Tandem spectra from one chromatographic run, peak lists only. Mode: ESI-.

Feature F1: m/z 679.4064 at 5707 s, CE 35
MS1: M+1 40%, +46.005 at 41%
strong (>30%): 211.157 249.302 447.222 429.205 415.420
medium (5-30%): 485.029 253.119 443.375
weak (<5%): 661.530 399.457 461.403 425.422 651.279 235.168 635.324

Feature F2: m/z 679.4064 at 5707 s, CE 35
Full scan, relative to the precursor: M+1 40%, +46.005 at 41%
strong (>30%): 211.139 449.298 249.175 250.126 212.147 431.314 430.285 448.250
medium (5-30%): 417.419 213.171 445.534 663.428 429.243 416.474 447.320 653.281 486.933 485.933

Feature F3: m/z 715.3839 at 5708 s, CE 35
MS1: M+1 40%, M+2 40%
strong (>30%): 679.185
medium (5-30%): 447.126 249.241 699.625 429.305 461.508 211.162
weak (<5%): 697.499

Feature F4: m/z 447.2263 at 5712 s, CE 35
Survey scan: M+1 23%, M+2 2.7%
strong (>30%): 211.125 279.331
medium (5-30%): 253.128
weak (<5%): 183.220

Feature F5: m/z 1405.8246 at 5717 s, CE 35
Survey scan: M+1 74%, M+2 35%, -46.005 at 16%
strong (>30%): 1385.865 1366.042
medium (5-30%): 1325.652

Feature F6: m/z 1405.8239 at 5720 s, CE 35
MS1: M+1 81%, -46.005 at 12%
strong (>30%): 1385.953
medium (5-30%): 844.274 1385.102 724.482 1300.405 743.716 1365.609

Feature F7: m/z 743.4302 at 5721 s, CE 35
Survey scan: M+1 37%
strong (>30%): 507.320
medium (5-30%): 279.202 412.381 277.311
weak (<5%): 483.478 255.299 413.379 505.305

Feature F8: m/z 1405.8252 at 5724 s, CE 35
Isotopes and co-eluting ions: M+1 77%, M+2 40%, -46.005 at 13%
strong (>30%): 1385.909
medium (5-30%): 1175.972 1173.663 943.914 1365.637
weak (<5%): 1285.708

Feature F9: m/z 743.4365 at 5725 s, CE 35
strong (>30%): 507.300
medium (5-30%): 279.227 483.354
weak (<5%): 255.218 412.202 277.312 413.377

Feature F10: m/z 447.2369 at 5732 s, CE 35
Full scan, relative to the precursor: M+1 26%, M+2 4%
strong (>30%): 279.266 211.159
medium (5-30%): 253.069

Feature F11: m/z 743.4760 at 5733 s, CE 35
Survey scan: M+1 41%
strong (>30%): 507.296
medium (5-30%): 279.260 412.249
weak (<5%): 277.329 483.247 597.501 255.299 413.343 253.195

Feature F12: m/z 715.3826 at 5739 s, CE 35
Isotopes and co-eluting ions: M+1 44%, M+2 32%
strong (>30%): 679.291 699.548
medium (5-30%): 461.351 697.336 447.388 249.170 211.067 429.001 669.353 671.463
weak (<5%): 255.056 469.803 569.153 467.452 493.341 587.467 636.832 383.365

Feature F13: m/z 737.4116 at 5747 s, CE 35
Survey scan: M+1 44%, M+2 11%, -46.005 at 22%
strong (>30%): 691.200 692.194
weak (<5%): 719.657 279.244 459.062

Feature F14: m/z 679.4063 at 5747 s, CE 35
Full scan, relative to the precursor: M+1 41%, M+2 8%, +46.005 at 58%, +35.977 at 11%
strong (>30%): 211.201 249.260 447.273 429.201
medium (5-30%): 485.024 635.282 253.018 415.508 661.554 633.378
weak (<5%): 605.021 621.660 461.344 660.701 401.384 615.334 617.726

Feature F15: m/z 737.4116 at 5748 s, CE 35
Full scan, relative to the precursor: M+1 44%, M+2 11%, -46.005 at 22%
strong (>30%): 693.335
medium (5-30%): 692.452
weak (<5%): 691.465 720.815

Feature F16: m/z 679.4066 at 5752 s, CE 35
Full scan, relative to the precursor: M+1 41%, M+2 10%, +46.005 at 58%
strong (>30%): 211.154 249.176 447.185 429.308 635.361
medium (5-30%): 415.429 485.298 661.526
weak (<5%): 634.650 632.893 605.325 253.225 277.094 443.291 621.375 660.629 633.616 643.694

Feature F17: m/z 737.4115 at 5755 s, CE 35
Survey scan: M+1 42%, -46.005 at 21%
strong (>30%): 693.190
medium (5-30%): 692.089
weak (<5%): 631.185 691.034 653.041 460.188

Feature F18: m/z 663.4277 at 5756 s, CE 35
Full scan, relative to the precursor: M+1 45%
strong (>30%): 617.305 559.195 541.328 483.320
medium (5-30%): 599.241 523.410 501.286 447.310 605.281 619.386 559.958
weak (<5%): 507.498 453.202 609.442 393.463 635.100 644.787 603.512

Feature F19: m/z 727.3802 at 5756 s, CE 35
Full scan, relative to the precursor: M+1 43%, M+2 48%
strong (>30%): 680.287 681.125 690.935
medium (5-30%): 642.824 472.981 666.651 459.347 678.851 218.219 429.256 669.592 708.429 579.259 536.207 663.233 709.507 487.195 668.623

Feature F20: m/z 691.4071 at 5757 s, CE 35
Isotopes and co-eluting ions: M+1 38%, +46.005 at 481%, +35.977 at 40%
strong (>30%): 223.150 249.209 459.230 441.193
medium (5-30%): 460.274 427.504 224.056 250.299 442.291 253.227 455.354 428.461 206.096 673.424
weak (<5%): 674.191 647.506 413.167 456.497

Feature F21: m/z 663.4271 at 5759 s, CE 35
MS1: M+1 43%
strong (>30%): 617.326 541.335 559.210
medium (5-30%): 645.093 599.175 483.295 523.391 619.636 603.389 601.793 646.012
weak (<5%): 445.212 493.142 616.722 605.206 643.043 501.504 622.843

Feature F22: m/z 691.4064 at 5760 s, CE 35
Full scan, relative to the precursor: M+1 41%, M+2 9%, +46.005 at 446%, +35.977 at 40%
strong (>30%): 459.193 223.226 249.183 460.251 441.149 250.269 673.753 224.091
medium (5-30%): 645.685 442.034 428.367 634.315 427.276 253.090 205.182 412.894 455.443 431.721

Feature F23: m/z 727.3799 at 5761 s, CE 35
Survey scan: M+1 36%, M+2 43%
strong (>30%): 691.910 681.451 709.290 691.188 297.303 541.299 483.468 643.195 279.294 411.883 685.362
medium (5-30%): 663.057 521.451 673.597 621.525 607.904 205.248 680.549

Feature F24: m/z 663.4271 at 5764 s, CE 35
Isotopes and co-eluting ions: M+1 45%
strong (>30%): 617.387
medium (5-30%): 559.112 541.434 643.012 645.565 483.342 599.338 616.690 523.390 605.491 619.778 501.243 581.400 447.154
weak (<5%): 505.310 618.913 403.403 548.667

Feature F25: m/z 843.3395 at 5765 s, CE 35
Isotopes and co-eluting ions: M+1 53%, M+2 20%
strong (>30%): 667.328 487.279 443.310
medium (5-30%): 635.406 653.422 799.358 473.046 307.254 341.133 293.283 311.201 292.155 785.645 350.805 759.209
weak (<5%): 399.343 351.435 622.722

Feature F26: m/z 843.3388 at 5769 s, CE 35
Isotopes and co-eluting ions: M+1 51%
strong (>30%): 667.202 487.245
medium (5-30%): 799.316 443.389 351.110 565.466 307.156 341.186 355.265 653.335 353.232 635.507 559.409 821.144 611.469 311.171 745.173 292.246

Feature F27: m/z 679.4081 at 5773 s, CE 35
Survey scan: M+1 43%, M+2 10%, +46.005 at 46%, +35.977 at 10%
strong (>30%): 211.179 249.251 635.132 447.075 429.256 277.272
medium (5-30%): 415.233 617.555 661.484 633.322 253.203 605.333 539.417 485.330 660.402 401.265 643.126 557.512

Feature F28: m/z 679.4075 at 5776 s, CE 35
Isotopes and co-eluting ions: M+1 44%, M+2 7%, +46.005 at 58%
strong (>30%): 635.300 249.226 211.104 447.183 277.279 429.376
medium (5-30%): 605.248 253.282 439.277 661.453 235.236 615.481 643.285 632.651 660.514 419.179 428.701 485.276

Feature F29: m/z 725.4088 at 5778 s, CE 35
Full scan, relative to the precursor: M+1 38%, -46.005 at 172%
strong (>30%): 679.146 706.766 705.097
medium (5-30%): 707.761 680.978 447.290 555.238 689.368 455.140 579.119 277.161 443.277 343.053
weak (<5%): 412.242 683.706 642.315 637.654 605.504

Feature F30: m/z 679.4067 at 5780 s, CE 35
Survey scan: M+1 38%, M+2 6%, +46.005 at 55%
strong (>30%): 211.183 249.223 635.055 447.228 429.179 661.237
medium (5-30%): 277.319 633.227 401.371 575.558 615.099 253.308 593.089 557.507 513.175 415.332 589.567 419.187

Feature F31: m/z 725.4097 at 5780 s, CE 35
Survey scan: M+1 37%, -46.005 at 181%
strong (>30%): 679.213
medium (5-30%): 706.810 705.076 664.786 707.736 429.416 663.072 640.924 578.113 463.318 681.454 617.264 689.514 661.159 635.345 657.551 249.151 471.335

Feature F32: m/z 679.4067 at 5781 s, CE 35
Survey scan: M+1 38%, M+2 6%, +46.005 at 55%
strong (>30%): 661.663 429.294 430.441 212.169 249.137 211.222 662.377 636.672 277.133 447.313 590.121 448.077 591.072
medium (5-30%): 616.376 635.628 644.309 593.581 634.371

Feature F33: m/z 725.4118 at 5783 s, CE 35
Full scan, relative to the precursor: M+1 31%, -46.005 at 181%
strong (>30%): 679.154 707.567
medium (5-30%): 704.897 691.844 467.101 680.542 463.516 255.274 599.343 706.869 634.227 666.769 681.486 693.401 367.399 522.113 717.188 701.605

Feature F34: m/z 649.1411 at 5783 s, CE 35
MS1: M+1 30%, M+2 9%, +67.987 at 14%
strong (>30%): 605.155
medium (5-30%): 631.530 587.721 569.348 606.476 603.711
weak (<5%): 586.910 561.678 589.199 630.482 564.762 608.982 613.734 540.090 594.458

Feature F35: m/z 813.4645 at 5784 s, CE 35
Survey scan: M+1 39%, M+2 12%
strong (>30%): 792.941 560.915
medium (5-30%): 481.343 685.501 769.192 735.215 709.072 543.469 587.676 639.189 759.605 766.508 794.153 470.548 681.579 779.533 706.084 482.267

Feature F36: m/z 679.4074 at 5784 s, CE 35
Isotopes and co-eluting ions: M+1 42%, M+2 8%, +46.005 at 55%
strong (>30%): 636.227 661.556 250.185 447.143 606.177 278.295
medium (5-30%): 448.231 249.199 615.732 634.277 381.071 277.198 558.324 429.292 662.500 612.148 331.176 373.972

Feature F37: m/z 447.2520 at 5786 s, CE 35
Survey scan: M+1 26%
strong (>30%): 279.311

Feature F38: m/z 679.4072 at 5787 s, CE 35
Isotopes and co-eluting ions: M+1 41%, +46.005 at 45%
strong (>30%): 661.637 249.286 277.279 211.163 447.410 448.261 662.722 416.140 514.417 429.237
medium (5-30%): 633.987 665.320 481.129 280.956 401.258 419.282 621.485 616.646

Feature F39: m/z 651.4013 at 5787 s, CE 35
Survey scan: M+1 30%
strong (>30%): 215.162 255.306 453.411
medium (5-30%): 633.605 632.808 591.530 607.187 631.102 597.278 608.692 589.253 509.710 581.227
weak (<5%): 387.478 593.497 611.149 487.199 615.018

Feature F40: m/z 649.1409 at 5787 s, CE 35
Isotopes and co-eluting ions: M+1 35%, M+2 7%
strong (>30%): 605.131
medium (5-30%): 631.581 605.831 551.434 630.694 423.478 589.455 558.942
weak (<5%): 603.531 587.678 594.506 463.493 593.454 279.329 545.121 574.265 574.978 297.159

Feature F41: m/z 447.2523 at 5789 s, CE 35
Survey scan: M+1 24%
strong (>30%): 279.216

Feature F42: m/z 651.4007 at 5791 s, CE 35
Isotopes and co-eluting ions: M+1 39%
strong (>30%): 215.129 453.283 607.319
medium (5-30%): 632.928 591.634 633.638 631.152 439.410 605.370 615.379 395.339 562.043 597.027 315.169
weak (<5%): 614.154 517.356 592.701 548.732

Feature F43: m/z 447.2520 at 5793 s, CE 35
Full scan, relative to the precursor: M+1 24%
strong (>30%): 279.250

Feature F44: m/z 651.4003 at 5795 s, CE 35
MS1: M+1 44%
strong (>30%): 215.138 255.271 453.414
medium (5-30%): 591.548 633.562 607.366 632.819 604.972 615.846 589.384 597.334 632.089 631.045 311.213
weak (<5%): 186.957 563.579 435.241 594.568

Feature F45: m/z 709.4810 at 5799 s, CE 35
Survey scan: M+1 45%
strong (>30%): 279.252
medium (5-30%): 280.227 447.284 448.244
weak (<5%): 691.943 429.365

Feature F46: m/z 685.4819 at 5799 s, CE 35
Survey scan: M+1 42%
strong (>30%): 279.230 280.257 255.263
medium (5-30%): 423.381
weak (<5%): 424.323 642.802 447.343 609.519

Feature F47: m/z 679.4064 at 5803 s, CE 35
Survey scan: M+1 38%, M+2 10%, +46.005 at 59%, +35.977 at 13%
strong (>30%): 277.290
medium (5-30%): 401.124 635.122 211.211 419.330 513.095 447.157 249.290 429.284 660.823 661.642 633.244 235.165 253.168
weak (<5%): 605.253 619.684 443.294 557.338

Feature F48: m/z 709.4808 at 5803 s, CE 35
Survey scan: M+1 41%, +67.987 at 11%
strong (>30%): 279.247
medium (5-30%): 280.256 447.353
weak (<5%): 448.441

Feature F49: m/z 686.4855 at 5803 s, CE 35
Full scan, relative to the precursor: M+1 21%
strong (>30%): 279.250 280.316 255.275
medium (5-30%): 423.312 256.303
weak (<5%): 668.397 424.419 667.295

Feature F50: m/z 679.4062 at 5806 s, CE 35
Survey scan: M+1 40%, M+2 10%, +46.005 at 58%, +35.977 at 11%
strong (>30%): 277.280
medium (5-30%): 401.325 419.217 635.228 513.335 661.480 633.231 253.128 249.261 512.714
weak (<5%): 429.210 415.343 211.130 447.314 605.458 592.928 615.198 660.614

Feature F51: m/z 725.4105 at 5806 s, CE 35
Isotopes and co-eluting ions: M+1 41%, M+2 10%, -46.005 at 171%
strong (>30%): 679.237
medium (5-30%): 277.314 704.879 707.311
weak (<5%): 680.794 667.292 419.174

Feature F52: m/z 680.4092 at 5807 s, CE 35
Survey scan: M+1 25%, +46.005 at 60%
strong (>30%): 277.278 278.210
medium (5-30%): 513.363 419.217 661.833 402.266 401.163 635.774 447.328 420.181 429.348 211.177 355.367 448.253 636.429 353.274 253.175
weak (<5%): 615.852

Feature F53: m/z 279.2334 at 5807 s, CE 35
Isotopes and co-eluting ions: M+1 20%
strong (>30%): 261.189
medium (5-30%): 235.265 243.230 259.292 237.188 233.278
weak (<5%): 231.116 223.103

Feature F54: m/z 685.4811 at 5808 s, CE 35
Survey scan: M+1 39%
strong (>30%): 279.247 255.247 280.268
medium (5-30%): 423.284
weak (<5%): 447.411 668.474 424.297

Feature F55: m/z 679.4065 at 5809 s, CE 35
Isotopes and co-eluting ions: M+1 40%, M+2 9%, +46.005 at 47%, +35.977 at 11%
strong (>30%): 277.338
medium (5-30%): 401.243 419.182 513.117 634.970 249.275 211.173 633.211 661.518
weak (<5%): 253.218 447.179 429.277 235.202 660.426 539.356 575.285

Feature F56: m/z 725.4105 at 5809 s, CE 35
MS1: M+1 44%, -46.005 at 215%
strong (>30%): 679.280
medium (5-30%): 707.078 277.225 419.310 513.367
weak (<5%): 704.940 463.226 471.161 509.362 662.043 537.312

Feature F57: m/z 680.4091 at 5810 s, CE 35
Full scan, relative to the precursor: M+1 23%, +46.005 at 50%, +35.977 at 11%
strong (>30%): 277.242 278.303 419.238
medium (5-30%): 401.137 661.438 662.437 635.817 420.316 513.942 249.174 634.267 402.213 211.161 235.112 513.069 212.166 446.878 331.141

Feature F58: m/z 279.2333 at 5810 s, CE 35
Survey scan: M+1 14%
strong (>30%): 261.316
medium (5-30%): 259.125 235.117 263.282 196.893
weak (<5%): 176.910 233.132 193.119 135.976 238.288

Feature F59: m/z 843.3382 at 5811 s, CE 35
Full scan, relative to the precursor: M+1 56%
strong (>30%): 667.200 487.122 635.235
medium (5-30%): 653.238 505.467 799.031 292.305 443.205 825.401 824.577 351.299 775.383 363.041 796.844 294.307 291.104 297.277 281.258

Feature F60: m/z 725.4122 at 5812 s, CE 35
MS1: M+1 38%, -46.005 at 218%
strong (>30%): 679.260
medium (5-30%): 704.950 708.204 579.502 680.871
weak (<5%): 707.076 445.343 491.531 621.196 689.301 471.333 401.166 599.464 709.517 690.645 683.192 693.482 493.576

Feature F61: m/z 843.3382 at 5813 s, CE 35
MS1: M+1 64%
strong (>30%): 667.298 653.299 487.240 635.261
medium (5-30%): 825.062 798.915 443.230 505.415 297.352 354.091 649.231 293.026 355.115 336.255 553.033 558.948 431.491 801.617

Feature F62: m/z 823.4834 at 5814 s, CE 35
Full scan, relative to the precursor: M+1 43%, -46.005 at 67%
strong (>30%): 787.599 805.748 786.593 763.017 765.166
medium (5-30%): 761.764 739.794 769.482 737.482 804.330 545.315 779.182 791.568 777.495 623.795 693.430 589.422 803.236

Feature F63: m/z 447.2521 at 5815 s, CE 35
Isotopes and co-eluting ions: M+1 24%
strong (>30%): 279.256

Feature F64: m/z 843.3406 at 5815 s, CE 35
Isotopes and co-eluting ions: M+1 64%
strong (>30%): 667.437 799.196 487.442
medium (5-30%): 653.437 635.156 737.950 824.855 825.628 649.272 505.098 806.349 473.536 355.107 681.256 533.377 559.375 306.210 292.250

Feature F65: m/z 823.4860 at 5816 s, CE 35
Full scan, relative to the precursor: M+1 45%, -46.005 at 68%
strong (>30%): 805.386 787.732 763.562 786.271 803.237 779.352 713.268
medium (5-30%): 773.243 749.568 777.508 755.614 611.488 739.268 765.153 493.190 789.431 475.365 591.444

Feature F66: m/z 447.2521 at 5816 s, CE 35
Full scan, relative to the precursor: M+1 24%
strong (>30%): 280.290
medium (5-30%): 279.288
weak (<5%): 429.481 430.427

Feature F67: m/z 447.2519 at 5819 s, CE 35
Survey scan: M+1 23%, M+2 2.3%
strong (>30%): 279.285

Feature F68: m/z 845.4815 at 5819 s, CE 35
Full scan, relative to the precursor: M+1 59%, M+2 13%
strong (>30%): 699.450
medium (5-30%): 553.529 781.044 681.390
weak (<5%): 535.463 633.237

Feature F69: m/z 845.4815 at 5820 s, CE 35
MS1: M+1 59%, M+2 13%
strong (>30%): 700.454
medium (5-30%): 699.415 554.550 553.640 781.992 682.495
weak (<5%): 536.573 681.593 828.251

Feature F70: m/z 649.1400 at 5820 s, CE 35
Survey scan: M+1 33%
strong (>30%): 605.257
medium (5-30%): 631.483 587.477 595.591 630.515 589.073
weak (<5%): 550.738 503.406 633.556 385.160 312.229 367.040 545.172 555.393 582.539 598.320 422.120 355.384

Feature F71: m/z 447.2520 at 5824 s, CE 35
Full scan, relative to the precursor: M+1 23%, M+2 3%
strong (>30%): 279.255

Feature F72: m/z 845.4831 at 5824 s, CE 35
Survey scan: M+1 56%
strong (>30%): 699.435
medium (5-30%): 553.440 781.043 535.505 681.490

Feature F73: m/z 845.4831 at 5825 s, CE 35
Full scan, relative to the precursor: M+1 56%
strong (>30%): 700.461 699.619
medium (5-30%): 554.546 682.489 553.390 782.108
weak (<5%): 536.569 535.434 681.579

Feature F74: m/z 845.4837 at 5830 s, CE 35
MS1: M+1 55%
strong (>30%): 699.462
medium (5-30%): 553.473 780.974 681.643
weak (<5%): 535.447

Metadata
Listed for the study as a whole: Petroselinum crispum, blank sample
Acquired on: LTQ-FT (Thermo Fisher Scientific)
Sample: tissue: shoot; treatment: greenhouse grown, 15N labeled; organism: Petroselinum crispum
Study: LC-MS analysis of parsley
